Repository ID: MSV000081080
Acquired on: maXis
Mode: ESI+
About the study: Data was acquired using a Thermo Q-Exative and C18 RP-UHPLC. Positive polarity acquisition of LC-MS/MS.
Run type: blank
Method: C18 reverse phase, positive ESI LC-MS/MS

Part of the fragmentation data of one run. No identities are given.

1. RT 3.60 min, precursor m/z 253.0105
(115.9591, 15)
(128.0612, 15)
(135.0816, 13)
(138.9888, 11)
(140.9315, 12)
(157.9232, 13)
(174.9444, 12)
(175.9608, 12)
(181.0684, 12)
(199.9263, 18)
(201.9241, 19)
(204.8898, 13)
(216.9426, 50)
(230.9296, 15)
(232.9334, 22)
(234.9499, 100)
(236.9487, 22)
(239.9510, 12)

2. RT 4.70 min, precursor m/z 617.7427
(84.0433, 37)
(85.0853, 41)
(129.1011, 65)
(207.1131, 37)
(331.9545, 40)
(333.9537, 38)
(352.8541, 40)
(393.9666, 43)
(413.9771, 45)
(415.9763, 50)
(419.9047, 36)
(421.8011, 42)
(440.2196, 37)
(475.9978, 39)
(477.9910, 40)
(511.4796, 38)
(540.0127, 84)
(558.0113, 100)

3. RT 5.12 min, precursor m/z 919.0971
(84.0426, 39)
(102.0538, 86)
(120.0821, 100)
(129.1018, 98)
(149.0752, 37)
(177.1009, 38)
(183.1142, 45)
(187.0716, 41)
(201.1231, 74)
(221.1253, 39)
(226.1193, 38)
(249.1228, 80)
(260.1066, 53)
(277.1221, 50)
(297.1219, 47)
(692.3716, 47)
(734.0341, 36)
(743.7195, 37)

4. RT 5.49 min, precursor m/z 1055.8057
(84.0432, 34)
(110.0728, 51)
(120.0801, 53)
(121.0844, 29)
(129.1021, 100)
(177.1091, 29)
(184.1118, 30)
(186.0884, 56)
(221.1293, 39)
(243.1454, 31)
(249.1206, 35)
(277.1174, 33)
(378.1681, 32)
(542.2774, 39)
(606.2736, 30)
(821.4245, 33)
(870.4642, 46)
(1009.0071, 35)

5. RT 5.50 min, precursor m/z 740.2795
(101.0741, 36)
(102.0572, 37)
(120.0832, 100)
(129.1066, 32)
(170.0697, 22)
(183.1142, 28)
(201.1216, 29)
(243.1495, 38)
(244.1129, 23)
(261.1082, 23)
(365.7102, 21)
(380.2179, 22)
(457.2227, 27)
(508.0903, 23)
(591.6988, 23)
(644.0017, 28)
(692.3735, 29)
(710.3718, 30)

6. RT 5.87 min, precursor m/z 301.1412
(123.1179, 43)
(156.9853, 43)
(157.1098, 45)
(158.9617, 46)
(167.0578, 45)
(196.0578, 54)
(212.9201, 43)
(218.0799, 44)
(221.8627, 41)
(221.9338, 42)
(230.9297, 73)
(236.9243, 48)
(261.9107, 44)
(267.8965, 43)
(268.8735, 53)
(275.9095, 57)
(284.2978, 100)
(285.1841, 42)

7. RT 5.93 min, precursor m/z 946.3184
(110.0699, 20)
(120.0823, 45)
(129.1028, 100)
(136.0762, 19)
(157.1330, 32)
(159.0900, 28)
(169.1372, 38)
(173.0929, 19)
(185.1297, 26)
(187.0775, 24)
(197.1271, 38)
(226.1545, 21)
(235.1010, 19)
(259.1255, 19)
(270.1574, 26)
(342.1998, 19)
(428.2083, 21)
(854.4669, 20)

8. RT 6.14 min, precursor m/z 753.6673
(129.1010, 50)
(183.1162, 34)
(187.1441, 75)
(201.1248, 31)
(226.1199, 30)
(227.0699, 30)
(229.1203, 30)
(231.0809, 100)
(244.0939, 61)
(284.1600, 72)
(286.1408, 48)
(298.1043, 39)
(315.1305, 47)
(357.1795, 32)
(376.2526, 46)
(474.1695, 79)
(569.2378, 37)
(570.2316, 30)

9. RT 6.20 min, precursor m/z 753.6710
(129.1023, 63)
(187.1480, 40)
(199.1805, 33)
(200.1044, 30)
(201.1232, 100)
(213.0681, 30)
(229.1185, 37)
(231.0811, 90)
(243.1444, 27)
(244.0944, 34)
(248.1041, 73)
(284.1590, 34)
(286.1360, 58)
(298.1012, 40)
(359.1378, 37)
(456.1594, 39)
(457.1443, 30)
(474.1639, 46)

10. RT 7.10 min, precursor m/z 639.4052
(124.9756, 7)
(227.1228, 6)
(243.1193, 6)
(301.1417, 8)
(345.2386, 6)
(356.9286, 6)
(359.3590, 6)
(363.1185, 6)
(375.2225, 6)
(390.8625, 6)
(417.8256, 7)
(427.8529, 6)
(455.8173, 6)
(484.7062, 6)
(553.3045, 10)
(554.8300, 6)
(633.8968, 7)
(639.4074, 100)

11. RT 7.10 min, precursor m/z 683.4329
(140.0809, 4)
(163.8766, 4)
(178.1219, 4)
(232.0931, 4)
(245.0808, 3)
(403.2689, 3)
(427.8458, 4)
(451.3041, 4)
(501.8099, 4)
(508.9559, 4)
(529.3150, 3)
(561.1036, 4)
(567.5261, 3)
(585.7421, 4)
(597.3411, 6)
(665.6830, 4)
(679.7125, 4)
(683.4327, 100)

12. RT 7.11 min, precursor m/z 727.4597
(184.0230, 3)
(334.8370, 3)
(340.8734, 3)
(454.9434, 3)
(456.9640, 3)
(472.8314, 3)
(474.8090, 3)
(481.2504, 3)
(495.4132, 3)
(514.9382, 3)
(518.7889, 4)
(545.7550, 3)
(562.2532, 4)
(585.2034, 3)
(603.9479, 3)
(642.3535, 4)
(712.4079, 3)
(727.4601, 100)

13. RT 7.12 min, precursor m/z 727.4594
(275.2049, 3)
(301.1361, 3)
(372.1712, 4)
(383.3606, 3)
(425.1965, 4)
(443.7971, 3)
(446.2462, 4)
(459.5471, 4)
(478.8504, 4)
(480.8013, 3)
(481.2896, 3)
(506.8144, 3)
(533.0445, 3)
(541.7637, 3)
(576.7557, 3)
(644.0277, 4)
(687.2280, 3)
(727.4604, 100)

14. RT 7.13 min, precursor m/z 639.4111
(214.1202, 2)
(224.8218, 2)
(246.1058, 2)
(259.1160, 2)
(307.0432, 2)
(355.0532, 2)
(357.2285, 4)
(363.2157, 2)
(375.2456, 3)
(391.8023, 2)
(424.8810, 3)
(486.4146, 3)
(494.7851, 2)
(511.0974, 3)
(527.3044, 2)
(557.8027, 3)
(567.7676, 2)
(639.4075, 100)

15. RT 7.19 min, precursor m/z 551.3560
(142.0570, 4)
(156.0735, 5)
(173.1306, 4)
(263.9285, 5)
(287.1475, 5)
(321.0671, 4)
(321.2114, 4)
(323.2534, 5)
(345.2362, 12)
(346.8117, 4)
(357.2288, 5)
(369.1091, 4)
(375.8578, 4)
(394.8180, 4)
(403.3684, 5)
(425.2155, 4)
(425.3069, 4)
(551.3546, 100)

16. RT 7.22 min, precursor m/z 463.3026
(152.8948, 9)
(156.0698, 11)
(164.9242, 10)
(195.0734, 9)
(199.0949, 15)
(260.9140, 9)
(317.2243, 10)
(345.2310, 9)
(349.1923, 9)
(350.8623, 9)
(356.0236, 9)
(366.8703, 11)
(375.1786, 9)
(377.6712, 11)
(381.8552, 11)
(393.2008, 12)
(461.2911, 9)
(463.3036, 100)

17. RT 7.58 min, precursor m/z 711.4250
(133.0881, 10)
(141.0494, 8)
(180.9029, 9)
(193.1651, 10)
(337.2054, 9)
(343.2161, 21)
(345.2363, 9)
(431.8133, 9)
(447.2291, 9)
(456.8233, 8)
(480.1647, 9)
(535.7646, 11)
(536.7820, 11)
(541.2821, 10)
(549.1313, 9)
(550.0029, 12)
(656.7316, 8)
(711.4264, 100)

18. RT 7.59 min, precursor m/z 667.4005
(130.0848, 6)
(207.0981, 6)
(237.1506, 9)
(317.1324, 7)
(337.2126, 7)
(362.3079, 8)
(367.2361, 8)
(370.9293, 7)
(395.1657, 11)
(416.2419, 7)
(451.9881, 6)
(480.3041, 7)
(530.5593, 7)
(561.0936, 7)
(599.2907, 6)
(606.8822, 6)
(665.4649, 7)
(667.3999, 100)

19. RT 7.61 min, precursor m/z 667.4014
(137.0130, 5)
(158.0655, 6)
(165.0773, 5)
(245.1241, 6)
(302.8908, 6)
(312.3184, 5)
(313.2395, 6)
(325.2052, 6)
(337.2126, 6)
(343.2117, 5)
(345.2067, 5)
(402.8334, 6)
(411.7600, 6)
(518.7656, 6)
(531.8054, 5)
(632.1454, 6)
(640.7867, 7)
(667.3992, 100)

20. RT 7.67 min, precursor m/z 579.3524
(135.0793, 8)
(155.0262, 7)
(158.9620, 7)
(164.9395, 8)
(184.9815, 9)
(214.1492, 10)
(250.0887, 11)
(284.1979, 8)
(301.1405, 24)
(302.1434, 14)
(321.2312, 7)
(348.1942, 9)
(371.9372, 10)
(398.8140, 8)
(493.2371, 9)
(576.4191, 11)
(577.4719, 9)
(579.3500, 100)

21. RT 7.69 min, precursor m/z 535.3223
(110.0508, 7)
(158.9692, 6)
(170.0620, 8)
(183.0615, 10)
(222.9092, 6)
(267.1594, 10)
(268.1634, 6)
(272.8322, 6)
(288.2237, 6)
(296.2711, 6)
(322.8723, 6)
(343.2209, 6)
(358.9258, 6)
(390.3320, 6)
(517.0968, 7)
(532.3891, 16)
(533.2855, 6)
(535.3259, 100)

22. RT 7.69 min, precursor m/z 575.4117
(164.9297, 11)
(226.1651, 10)
(263.0767, 9)
(267.1598, 21)
(273.1772, 13)
(295.8367, 9)
(300.8913, 11)
(301.1390, 19)
(304.9151, 11)
(322.2475, 9)
(333.2057, 9)
(360.8480, 12)
(382.8236, 10)
(382.8508, 13)
(384.0109, 10)
(394.8144, 13)
(484.3430, 10)
(575.4139, 100)

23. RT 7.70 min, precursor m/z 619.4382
(269.9329, 25)
(301.1378, 18)
(311.9476, 18)
(331.9480, 46)
(333.9492, 19)
(353.9548, 17)
(354.9414, 15)
(393.9691, 32)
(395.9792, 17)
(413.9759, 42)
(416.0192, 14)
(455.9873, 17)
(475.9892, 36)
(477.0034, 19)
(477.9915, 43)
(540.0018, 100)
(558.0187, 46)
(619.4396, 91)

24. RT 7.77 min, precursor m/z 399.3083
(131.0844, 8)
(133.9703, 9)
(149.9886, 9)
(159.0494, 8)
(192.0782, 9)
(213.0567, 7)
(227.0868, 7)
(233.9350, 9)
(262.9315, 10)
(296.2957, 8)
(297.1682, 8)
(297.2966, 7)
(327.1982, 9)
(328.3643, 9)
(379.3111, 11)
(391.9714, 7)
(397.3385, 7)
(399.3040, 100)

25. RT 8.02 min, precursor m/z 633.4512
(158.9674, 13)
(161.0287, 10)
(233.0694, 10)
(278.9077, 11)
(301.1398, 15)
(304.8943, 10)
(323.8662, 12)
(327.2271, 10)
(327.2583, 9)
(328.2240, 9)
(337.0999, 9)
(354.8622, 11)
(360.2376, 9)
(362.8598, 14)
(387.1768, 10)
(390.2025, 10)
(459.7986, 11)
(633.4569, 100)

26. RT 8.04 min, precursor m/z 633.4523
(90.9729, 12)
(164.9293, 13)
(218.9350, 11)
(242.9163, 11)
(259.1415, 11)
(266.9341, 11)
(284.8786, 12)
(321.2347, 11)
(334.2696, 13)
(343.2263, 14)
(344.6974, 12)
(373.2293, 13)
(401.8408, 14)
(417.1998, 12)
(440.7701, 13)
(454.8033, 11)
(630.3928, 12)
(633.4535, 100)

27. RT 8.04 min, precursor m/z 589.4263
(225.0960, 6)
(230.9285, 7)
(241.0485, 8)
(279.1632, 6)
(290.1810, 8)
(291.2318, 6)
(292.8591, 6)
(300.8808, 6)
(302.2133, 6)
(313.2116, 8)
(320.2627, 7)
(321.8835, 7)
(322.9115, 7)
(346.2419, 6)
(357.2253, 8)
(394.8814, 8)
(551.7668, 6)
(589.4285, 100)

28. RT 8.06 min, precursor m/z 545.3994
(95.0836, 4)
(137.1341, 4)
(157.0151, 4)
(175.1548, 4)
(217.0961, 5)
(221.0077, 4)
(235.0948, 4)
(273.2131, 4)
(277.2135, 3)
(299.9056, 4)
(301.6813, 4)
(334.8586, 4)
(334.8914, 4)
(351.8165, 3)
(354.0349, 4)
(431.4747, 4)
(459.8111, 4)
(545.4005, 100)

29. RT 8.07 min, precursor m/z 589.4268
(125.0177, 13)
(174.0384, 15)
(182.0192, 17)
(236.9273, 12)
(257.1930, 12)
(259.2375, 16)
(263.2023, 15)
(305.2413, 13)
(315.1884, 15)
(322.8746, 15)
(327.0722, 17)
(342.1406, 13)
(431.8051, 13)
(434.8716, 14)
(465.2794, 13)
(502.7986, 15)
(570.7839, 14)
(589.4247, 100)

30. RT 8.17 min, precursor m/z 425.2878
(90.9824, 12)
(111.0875, 11)
(114.0171, 12)
(116.9889, 10)
(172.0484, 9)
(177.0490, 8)
(222.9077, 11)
(225.0901, 9)
(232.0939, 8)
(242.9226, 10)
(279.9976, 11)
(300.8809, 9)
(304.1230, 10)
(307.1547, 9)
(324.3290, 11)
(355.2068, 8)
(381.2421, 8)
(425.2885, 100)

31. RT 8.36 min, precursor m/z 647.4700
(161.1874, 10)
(191.1478, 7)
(240.9217, 7)
(302.2268, 9)
(324.0410, 7)
(326.2814, 8)
(327.2156, 6)
(363.2050, 6)
(377.1266, 7)
(391.3493, 8)
(394.8454, 7)
(401.8284, 7)
(412.8457, 6)
(502.9141, 8)
(536.7310, 8)
(545.7820, 7)
(558.1822, 7)
(647.4718, 100)

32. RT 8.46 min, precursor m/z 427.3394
(127.1181, 4)
(158.9691, 8)
(171.1187, 4)
(173.1348, 4)
(184.8922, 5)
(191.0903, 4)
(214.1230, 4)
(214.1666, 4)
(295.2589, 4)
(309.1402, 4)
(315.1390, 4)
(331.2134, 12)
(345.1700, 4)
(357.2102, 4)
(361.1848, 4)
(422.5197, 4)
(425.2862, 13)
(427.3383, 100)

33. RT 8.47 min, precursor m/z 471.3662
(124.9421, 10)
(177.0939, 9)
(185.0112, 9)
(206.0895, 9)
(247.2359, 9)
(265.0837, 10)
(299.2091, 11)
(310.2317, 10)
(313.2679, 9)
(328.0761, 11)
(333.1257, 11)
(337.1033, 10)
(355.2254, 10)
(373.1706, 10)
(383.0490, 9)
(409.0781, 12)
(468.3161, 10)
(471.3654, 100)

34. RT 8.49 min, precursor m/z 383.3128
(95.0062, 9)
(95.0866, 10)
(96.0884, 9)
(111.0782, 8)
(121.0988, 13)
(157.0624, 8)
(157.1820, 8)
(164.9267, 10)
(170.1630, 10)
(181.1620, 8)
(214.2442, 9)
(295.1904, 12)
(321.3186, 9)
(322.3187, 9)
(331.2124, 20)
(338.3376, 13)
(356.8495, 8)
(383.3130, 100)

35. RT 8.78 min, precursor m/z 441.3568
(184.8887, 10)
(205.0154, 10)
(249.0401, 10)
(262.0977, 10)
(270.1793, 10)
(293.7788, 9)
(313.8422, 10)
(327.2286, 24)
(346.1500, 9)
(359.2426, 9)
(385.0716, 8)
(388.3672, 12)
(394.4357, 10)
(404.3719, 10)
(438.5024, 9)
(439.3204, 9)
(439.5034, 17)
(441.3538, 100)

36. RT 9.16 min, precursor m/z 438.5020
(81.0702, 8)
(109.0977, 7)
(124.0726, 7)
(176.1455, 5)
(184.9788, 6)
(205.1176, 7)
(212.2457, 6)
(215.2649, 6)
(216.0005, 6)
(242.2829, 12)
(253.0842, 6)
(270.3149, 11)
(277.2169, 6)
(278.1909, 6)
(282.1740, 7)
(298.3483, 6)
(301.2120, 6)
(438.5023, 100)

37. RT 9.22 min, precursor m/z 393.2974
(121.0351, 4)
(133.0905, 5)
(138.0623, 4)
(149.0242, 100)
(150.0281, 16)
(167.0319, 12)
(185.8847, 4)
(206.1267, 5)
(236.1355, 4)
(246.1463, 4)
(259.1127, 6)
(286.8112, 4)
(303.2510, 5)
(321.3345, 4)
(322.3188, 4)
(365.1365, 5)
(391.2869, 5)
(393.2959, 13)

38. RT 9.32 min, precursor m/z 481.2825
(122.9524, 8)
(158.9641, 8)
(184.8841, 15)
(187.1127, 9)
(206.0096, 9)
(241.9288, 8)
(283.2635, 8)
(284.8147, 10)
(290.0725, 10)
(296.1340, 8)
(296.9590, 8)
(298.8771, 8)
(309.2660, 9)
(311.9251, 8)
(343.2170, 13)
(435.2530, 8)
(479.3113, 8)
(481.2856, 100)

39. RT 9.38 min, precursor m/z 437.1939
(121.9888, 19)
(158.9656, 22)
(159.0844, 25)
(162.9997, 40)
(184.8885, 65)
(185.8883, 19)
(186.8898, 24)
(188.9856, 21)
(215.2677, 21)
(221.1141, 19)
(226.9190, 21)
(231.0946, 20)
(252.8817, 19)
(257.2185, 19)
(306.8933, 22)
(320.1310, 21)
(337.1252, 20)
(437.1906, 100)

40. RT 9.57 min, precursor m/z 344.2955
(124.0527, 8)
(131.0026, 7)
(135.1140, 7)
(137.0970, 7)
(148.9412, 7)
(167.0657, 7)
(184.8872, 7)
(193.1623, 7)
(217.0859, 8)
(240.9190, 9)
(268.2024, 7)
(273.2166, 9)
(296.2951, 7)
(328.2655, 16)
(330.2728, 7)
(341.3544, 7)
(342.2762, 7)
(344.2953, 100)

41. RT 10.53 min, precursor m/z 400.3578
(111.0794, 5)
(123.1114, 5)
(172.1382, 5)
(173.0854, 5)
(173.1272, 5)
(175.0397, 5)
(233.0775, 5)
(233.1182, 5)
(233.9658, 6)
(272.2255, 4)
(275.1261, 6)
(278.1151, 5)
(299.1906, 4)
(384.3153, 5)
(398.0527, 5)
(398.3341, 7)
(398.4327, 6)
(400.3585, 100)

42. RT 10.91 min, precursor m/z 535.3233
(163.0016, 10)
(172.0768, 9)
(174.0172, 10)
(188.9908, 10)
(205.1201, 9)
(239.0554, 10)
(271.1761, 11)
(281.1760, 10)
(301.2104, 12)
(344.2284, 9)
(366.2270, 10)
(398.1507, 10)
(401.1512, 10)
(405.1267, 11)
(443.3442, 12)
(449.2084, 9)
(507.2388, 11)
(535.3206, 100)

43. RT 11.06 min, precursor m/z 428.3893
(90.9762, 9)
(122.0312, 6)
(139.0411, 7)
(158.9648, 10)
(190.9030, 11)
(193.0031, 6)
(196.9169, 7)
(219.9845, 5)
(240.9818, 6)
(244.1367, 6)
(251.1031, 6)
(255.0627, 6)
(295.1579, 7)
(310.2542, 6)
(325.2155, 6)
(327.2365, 7)
(360.1826, 7)
(428.3906, 100)

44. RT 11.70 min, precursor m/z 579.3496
(155.0281, 9)
(184.8916, 9)
(184.9917, 9)
(187.0061, 10)
(205.0428, 9)
(229.0525, 9)
(255.0574, 14)
(271.1231, 8)
(278.1825, 9)
(343.2178, 11)
(344.0838, 8)
(361.1612, 9)
(373.2250, 20)
(408.9959, 8)
(493.2367, 10)
(509.2007, 9)
(533.3431, 9)
(579.3477, 100)

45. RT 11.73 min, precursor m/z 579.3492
(158.9618, 12)
(159.9760, 14)
(160.9178, 15)
(167.9944, 11)
(168.9052, 12)
(248.2061, 10)
(255.0579, 12)
(266.0646, 12)
(278.1902, 9)
(298.7057, 11)
(323.1905, 10)
(327.2211, 20)
(342.9689, 10)
(343.0204, 9)
(371.2515, 10)
(374.2067, 10)
(374.2353, 13)
(579.3486, 100)

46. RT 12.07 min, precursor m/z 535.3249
(85.9363, 11)
(90.9789, 10)
(135.0048, 11)
(158.9605, 8)
(162.9107, 8)
(162.9964, 15)
(169.0521, 12)
(192.1109, 9)
(194.8901, 9)
(232.9991, 8)
(301.2089, 12)
(334.2365, 9)
(354.9828, 10)
(371.2140, 8)
(465.0388, 9)
(521.7353, 9)
(533.3274, 14)
(535.3227, 100)

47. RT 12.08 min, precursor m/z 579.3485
(158.9639, 10)
(159.0416, 10)
(163.0351, 16)
(196.0240, 12)
(211.0763, 9)
(222.0430, 10)
(251.2213, 11)
(268.0457, 9)
(278.1847, 10)
(316.1452, 11)
(343.2181, 10)
(373.2327, 11)
(413.2941, 10)
(443.0972, 9)
(445.2301, 10)
(573.0510, 9)
(577.3516, 10)
(579.3475, 100)

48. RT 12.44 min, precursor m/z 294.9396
(90.9785, 11)
(98.9608, 12)
(115.9662, 100)
(116.9763, 27)
(117.9264, 10)
(117.9612, 65)
(118.9627, 11)
(119.9555, 26)
(133.9765, 19)
(147.9605, 11)
(158.9658, 18)
(196.1667, 11)
(203.0760, 10)
(211.9490, 13)
(216.0945, 10)
(226.2164, 10)
(254.1548, 10)
(254.2867, 23)

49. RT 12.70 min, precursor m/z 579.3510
(105.0172, 9)
(137.0577, 9)
(168.9856, 8)
(178.9059, 8)
(245.0004, 8)
(271.0986, 9)
(278.2029, 9)
(313.1737, 9)
(327.2215, 8)
(327.2530, 8)
(343.2235, 16)
(345.0343, 8)
(369.2401, 8)
(373.2299, 9)
(444.2547, 9)
(446.0751, 8)
(532.7428, 8)
(579.3524, 100)

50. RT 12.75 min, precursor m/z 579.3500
(158.9620, 10)
(175.0368, 10)
(184.8890, 13)
(213.0834, 10)
(227.9900, 10)
(229.0839, 10)
(231.1243, 11)
(281.0970, 9)
(306.0867, 10)
(327.2275, 22)
(343.2188, 13)
(345.2521, 10)
(447.0454, 12)
(494.7725, 11)
(524.2651, 10)
(535.3199, 12)
(577.1818, 10)
(579.3522, 100)

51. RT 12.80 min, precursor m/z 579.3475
(90.9803, 17)
(132.9870, 11)
(161.0964, 12)
(176.9270, 15)
(227.0594, 11)
(245.0741, 10)
(247.0542, 12)
(255.0604, 11)
(270.0738, 11)
(373.0568, 11)
(399.1229, 11)
(399.2500, 12)
(435.0824, 11)
(487.2865, 10)
(489.3731, 10)
(512.6657, 14)
(576.3201, 10)
(579.3503, 100)

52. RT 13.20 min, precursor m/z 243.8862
(100.1101, 30)
(116.9744, 9)
(124.0911, 16)
(128.1454, 12)
(130.1682, 13)
(131.1671, 9)
(142.1592, 100)
(144.1696, 13)
(184.2087, 17)
(186.1035, 9)
(186.2228, 23)
(187.1164, 11)
(188.1431, 9)
(202.8787, 12)
(228.8890, 9)
(242.1126, 12)
(242.1374, 10)
(242.2852, 88)

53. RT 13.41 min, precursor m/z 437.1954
(158.9612, 12)
(161.0593, 15)
(161.1401, 15)
(177.9818, 13)
(180.7961, 12)
(185.1145, 12)
(193.0911, 13)
(223.1473, 13)
(231.0953, 17)
(267.1135, 16)
(269.0632, 11)
(303.1147, 12)
(325.2207, 12)
(327.2266, 14)
(405.1644, 12)
(435.1567, 15)
(435.3271, 19)
(437.1937, 100)

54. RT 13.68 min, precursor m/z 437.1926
(115.0725, 11)
(129.0509, 10)
(162.9965, 21)
(176.0533, 9)
(218.9911, 10)
(242.2880, 12)
(243.1180, 10)
(255.0680, 11)
(257.0817, 10)
(279.1933, 9)
(300.9880, 11)
(327.2238, 11)
(347.2191, 10)
(372.2212, 10)
(435.2411, 10)
(435.2743, 10)
(435.3217, 14)
(437.1938, 100)

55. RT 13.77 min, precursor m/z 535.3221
(56.8925, 8)
(90.9765, 8)
(139.0754, 11)
(153.0201, 11)
(155.0358, 9)
(162.9965, 9)
(181.0761, 9)
(216.0644, 8)
(245.2235, 9)
(261.1451, 8)
(268.9415, 8)
(322.8110, 8)
(332.9946, 10)
(364.1413, 9)
(400.1563, 8)
(401.1367, 8)
(445.8004, 8)
(535.3246, 100)
